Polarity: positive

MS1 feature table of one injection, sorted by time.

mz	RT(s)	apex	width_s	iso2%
710.668	1053	3.3e1	3	-
570.593	1053	2.6e1	5	-
542.570	1053	2.0e1	4	-
630.586	1053	6.6e1	18	-
182.190	1053	6.4e1	25	-
660.636	1053	6.3e1	4	-
647.605	1053	5.9e1	4	-
540.544	1053	5.6e1	7	-
553.537	1053	4.6e1	5	-
401.287	1053	4.2e1	11	-
661.479	1053	3.8e1	5	-
534.490	1053	3.4e1	5	-
496.475	1053	2.7e1	6	-
724.679	1053	2.4e1	4	-
341.269	1053	1.7e1	6	-
678.665	1054	6.2e1	5	-
616.567	1054	6.1e1	8	-
635.616	1054	5.8e1	14	-
643.577	1054	4.2e1	5	-
765.528	1054	3.4e1	5	-
313.239	1054	2.5e1	4	-
514.540	1054	1.4e1	5	-
371.267	1054	2.4e1	5	-
406.328	1054	2.1e1	4	-
102.127	1055	4.7e1	14	-
691.518	1055	4.5e1	5	-
509.467	1055	2.7e1	4	-
112.090	1055	2.2e1	6	-
674.634	1055	5.5e1	6	-
600.525	1055	5.2e1	6	-
145.987	1055	5.2e1	6	-
357.261	1055	4.3e1	8	-
558.481	1055	3.4e1	2	-
675.655	1055	2.4e1	3	-
555.547	1055	2.2e1	4	-
136.021	1055	1.2e1	4	-
591.559	1056	5.2e1	3	-
129.989	1056	3.7e1	11	-
658.603	1056	5.6e1	4	-
702.674	1056	4.5e1	6	-
663.653	1056	4.1e1	4	-
661.628	1056	3.5e1	4	-
655.593	1056	3.5e1	3	-
677.673	1056	2.9e1	4	-
746.744	1056	2.3e1	5	-
641.576	1057	3.6e1	4	-
445.315	1057	3.2e1	11	-
413.267	1057	2.9e1	11	-
430.912	1057	2.6e1	3	-
861.671	1057	1.9e1	4	-
708.502	1057	4.6e1	8	-
687.642	1057	3.0e1	6	-
660.628	1058	6.5e1	4	-
603.554	1058	6.2e1	15	-
533.463	1058	3.5e1	5	-
484.479	1058	2.5e1	4	-
685.628	1058	2.3e1	6	-
733.546	1058	2.2e1	9	-
469.915	1058	1.7e1	5	-
644.590	1058	6.1e1	6	-
672.625	1058	5.9e1	6	-
265.965	1058	5.5e1	9	-
550.523	1058	5.2e1	4	-
158.966	1058	5.0e1	8	-
628.575	1058	5.0e1	2	-
716.662	1058	3.8e1	3	-
129.989	1058	3.7e1	10	-
626.649	1058	3.0e1	5	-
717.688	1058	2.7e1	8	-
313.235	1058	2.6e1	4	-
511.502	1058	2.6e1	4	-
721.724	1058	2.0e1	4	-
424.373	1058	1.9e1	3	-
591.544	1059	6.4e1	7	-
630.575	1059	5.9e1	3	-
700.648	1059	4.5e1	14	-
558.497	1059	3.5e1	3	-
429.306	1059	2.9e1	5	-
494.463	1059	2.7e1	5	-
548.504	1059	6.2e1	17	-
649.632	1059	5.2e1	7	-
585.499	1059	3.7e1	8	-
781.181	1059	3.4e1	3	-
562.526	1060	6.3e1	10	-
629.564	1060	5.9e1	8	-
588.544	1060	5.5e1	12	-
614.552	1060	4.6e1	4	-
583.590	1060	2.6e1	4	-
504.441	1060	1.7e1	4	-
647.606	1060	5.7e1	4	-
688.647	1060	5.6e1	9	-
656.586	1060	4.8e1	5	-
720.708	1060	4.6e1	4	-
560.508	1060	4.5e1	7	-
653.670	1060	2.9e1	3	-
569.588	1060	2.3e1	5	-
495.455	1060	1.9e1	5	-
621.607	1061	5.9e1	5	-
615.545	1061	5.1e1	3	-
704.686	1061	4.9e1	5	-
709.511	1061	3.1e1	5	-
217.107	1061	3.1e1	4	-
487.372	1061	3.0e1	3	-
677.481	1061	2.9e1	6	-
563.519	1061	5.2e1	3	-
510.492	1061	4.5e1	10	-
655.583	1061	4.2e1	3	-
477.401	1061	1.6e1	9	-
366.321	1062	1.9e1	6	-
861.642	1062	1.9e1	5	-
536.514	1062	6.0e1	12	-
601.530	1062	5.0e1	9	-
534.496	1062	4.3e1	9	-
673.627	1062	3.8e1	6	-
559.492	1062	3.1e1	5	-
748.766	1062	2.3e1	3	-
735.491	1062	1.5e1	4	-
538.526	1063	6.3e1	7	-
565.538	1063	5.9e1	12	-
575.520	1063	4.9e1	4	-
573.498	1063	3.9e1	7	-
484.386	1063	1.7e1	5	-
501.389	1063	1.6e1	4	-
593.564	1063	6.6e1	12	-
633.607	1063	5.6e1	4	-
645.600	1063	5.3e1	10	-
628.572	1063	4.7e1	6	-
553.534	1063	4.5e1	5	-
597.600	1063	3.9e1	6	-
669.605	1063	3.6e1	5	-
712.638	1063	3.5e1	6	-
443.334	1063	3.0e1	6	-
528.413	1063	2.7e1	6	-
682.630	1064	4.6e1	4	-
637.640	1064	4.5e1	8	-
545.471	1064	3.9e1	10	-
547.480	1064	3.8e1	7	-
535.482	1064	3.8e1	8	-
226.951	1064	3.1e1	5	-
541.545	1064	2.9e1	3	-
445.307	1064	2.6e1	5	-
335.278	1064	1.9e1	4	-
136.021	1064	1.4e1	5	-
678.660	1064	6.2e1	5	-
647.617	1064	5.7e1	6	-
630.584	1064	5.7e1	8	-
567.556	1064	5.0e1	5	-
519.457	1064	2.9e1	4	-
574.524	1065	5.3e1	16	-
652.663	1065	5.2e1	4	-
587.519	1065	4.6e1	4	-
537.511	1065	4.5e1	5	-
521.465	1065	2.7e1	4	-
746.575	1065	2.1e1	4	-
617.563	1065	6.2e1	12	-
614.540	1065	5.2e1	3	-
551.518	1065	5.0e1	5	-
533.469	1065	3.5e1	3	-
546.487	1065	3.4e1	4	-
520.479	1065	3.2e1	4	-
687.635	1065	2.9e1	6	-
603.548	1066	6.1e1	6	-
658.621	1066	5.9e1	2	-
631.581	1066	5.7e1	12	-
732.735	1066	3.0e1	4	-
527.521	1066	2.3e1	5	-
438.388	1066	1.7e1	4	-
651.654	1067	4.4e1	5	-
401.286	1067	3.3e1	3	-
261.129	1067	1.5e1	3	-
145.984	1068	4.7e1	3	-
522.495	1068	4.6e1	14	-
551.522	1068	4.6e1	4	-
726.668	1068	2.7e1	6	-
313.275	1069	6.6e1	4	-
389.804	1069	3.4e1	3	-
201.977	1070	6.3e1	5	-
139.926	1070	3.6e1	2	-
246.870	1070	3.5e1	4	-
158.002	1070	5.9e1	4	-
215.893	1070	3.5e1	3	-
124.958	1070	3.2e1	6	-
240.887	1070	3.1e1	3	-
434.716	1070	2.9e1	3	-
163.992	1070	1.6e1	4	-
341.809	1071	5.5e1	3	-
342.807	1071	2.7e1	6	-
159.968	1071	4.4e1	4	-
300.896	1071	3.8e1	3	-
153.979	1072	3.9e1	8	-
108.962	1072	1.7e1	13	-
199.987	1072	3.4e1	4	-
139.470	1072	1.6e1	2	-
139.921	1072	1.5e1	3	-
313.818	1073	6.6e1	5	-
259.895	1073	4.4e1	3	-
396.740	1073	4.0e1	4	-
413.741	1073	3.7e1	3	-
217.861	1073	3.7e1	3	-
102.010	1073	1.5e1	5	-
